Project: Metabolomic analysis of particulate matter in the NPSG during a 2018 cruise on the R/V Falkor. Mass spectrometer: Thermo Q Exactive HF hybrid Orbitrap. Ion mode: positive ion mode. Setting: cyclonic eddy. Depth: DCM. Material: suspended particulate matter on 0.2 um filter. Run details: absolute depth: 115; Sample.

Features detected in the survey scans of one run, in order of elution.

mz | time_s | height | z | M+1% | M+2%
113.071 | 264 | 5.5e4 | - | - | -
232.118 | 264 | 5.4e4 | - | - | -
143.107 | 264 | 5.3e4 | - | - | -
339.180 | 264 | 4.9e4 | - | - | -
251.985 | 265 | 5.0e4 | - | - | -
259.154 | 266 | 6.0e4 | - | - | -
198.113 | 267 | 6.8e4 | - | - | -
297.050 | 267 | 6.6e4 | - | - | -
239.089 | 267 | 6.5e4 | - | - | -
397.184 | 268 | 6.0e4 | - | - | -
182.077 | 269 | 5.5e4 | - | - | -
127.112 | 270 | 5.8e4 | - | - | -
278.212 | 271 | 7.4e4 | - | - | -
141.055 | 271 | 6.8e4 | - | - | -
278.196 | 271 | 5.5e4 | - | - | -
223.169 | 271 | 5.2e4 | - | - | -
224.128 | 272 | 1.1e5 | - | - | -
256.155 | 272 | 8.1e4 | - | - | -
191.107 | 272 | 7.9e4 | - | - | -
194.085 | 272 | 7.6e4 | - | - | -
174.022 | 272 | 7.3e4 | - | - | -
313.144 | 272 | 6.4e4 | - | - | -
140.079 | 272 | 6.2e4 | - | - | -
309.168 | 272 | 5.9e4 | - | - | -
466.265 | 272 | 5.6e4 | - | - | -
105.044 | 272 | 5.6e4 | - | - | -
179.107 | 273 | 3.4e5 | - | - | -
282.279 | 273 | 2.9e5 | - | - | -
195.138 | 273 | 2.6e5 | - | - | -
181.170 | 273 | 2.5e5 | - | - | -
265.143 | 273 | 6.5e4 | - | - | -
126.092 | 273 | 6.3e4 | - | - | -
111.067 | 273 | 5.9e4 | - | - | -
322.223 | 273 | 5.9e4 | - | - | -
227.092 | 273 | 5.8e4 | - | - | -
84.081 | 273 | 5.7e4 | - | - | -
84.045 | 273 | 5.1e4 | - | - | -
137.133 | 273 | 4.7e4 | - | - | -
192.123 | 274 | 2.1e5 | - | - | -
243.159 | 274 | 6.1e4 | - | - | -
362.181 | 274 | 5.6e4 | - | - | -
290.269 | 274 | 5.3e4 | - | - | -
281.174 | 276 | 7.3e4 | - | - | -
71.050 | 276 | 6.1e4 | - | - | -
313.045 | 276 | 5.2e4 | - | - | -
167.118 | 278 | 6.8e4 | - | - | -
365.238 | 278 | 5.3e4 | - | - | -
181.122 | 278 | 2.9e5 | - | - | -
200.128 | 278 | 5.5e4 | - | - | -
240.142 | 278 | 4.6e4 | - | - | -
359.207 | 279 | 5.9e4 | - | - | -
112.087 | 279 | 5.2e4 | - | - | -
119.090 | 280 | 5.6e4 | - | - | -
140.107 | 281 | 7.4e4 | - | - | -
155.082 | 281 | 6.7e4 | - | - | -
73.532 | 281 | 6.0e4 | - | - | -
105.043 | 281 | 5.9e4 | - | - | -
397.184 | 281 | 5.3e4 | - | - | -
212.140 | 283 | 9.8e4 | - | - | -
392.265 | 284 | 6.6e4 | - | - | -
235.133 | 284 | 6.0e4 | - | - | -
97.040 | 284 | 5.9e4 | - | - | -
255.091 | 285 | 7.0e4 | - | - | -
466.265 | 285 | 6.1e4 | - | - | -
115.123 | 285 | 5.7e4 | - | - | -
96.089 | 285 | 5.5e4 | - | - | -
204.079 | 287 | 6.5e4 | - | - | -
335.978 | 287 | 5.9e4 | - | - | -
113.054 | 287 | 5.7e4 | - | - | -
281.175 | 287 | 5.7e4 | - | - | -
159.028 | 288 | 1.7e5 | - | - | -
165.062 | 288 | 9.4e4 | - | - | -
452.249 | 288 | 6.5e4 | - | - | -
214.108 | 288 | 5.9e4 | - | - | -
194.085 | 288 | 6.1e4 | - | - | -
105.045 | 288 | 5.7e4 | - | - | -
232.118 | 289 | 6.9e4 | - | - | -
161.133 | 289 | 5.7e4 | - | - | -
141.055 | 289 | 5.7e4 | - | - | -
367.211 | 289 | 5.4e4 | - | - | -
167.093 | 289 | 4.9e4 | - | - | -
228.098 | 290 | 1.3e5 | - | - | -
273.170 | 290 | 8.8e4 | - | - | -
250.080 | 290 | 7.4e4 | - | - | -
200.128 | 290 | 5.1e4 | - | - | -
427.231 | 290 | 4.7e4 | - | - | -
243.207 | 293 | 7.0e4 | - | - | -
363.221 | 293 | 6.5e4 | - | - | -
339.142 | 293 | 6.3e4 | - | - | -
223.977 | 294 | 2.1e5 | - | - | -
230.175 | 294 | 7.3e4 | - | - | -
392.265 | 294 | 7.2e4 | - | - | -
103.087 | 294 | 5.3e4 | - | - | -
265.143 | 294 | 5.1e4 | - | - | -
359.206 | 295 | 7.0e4 | - | - | -
140.079 | 295 | 5.2e4 | - | - | -
338.181 | 295 | 4.7e4 | - | - | -
381.189 | 296 | 4.9e4 | - | - | -
107.050 | 296 | 4.7e4 | - | - | -
83.050 | 297 | 7.9e4 | - | - | -
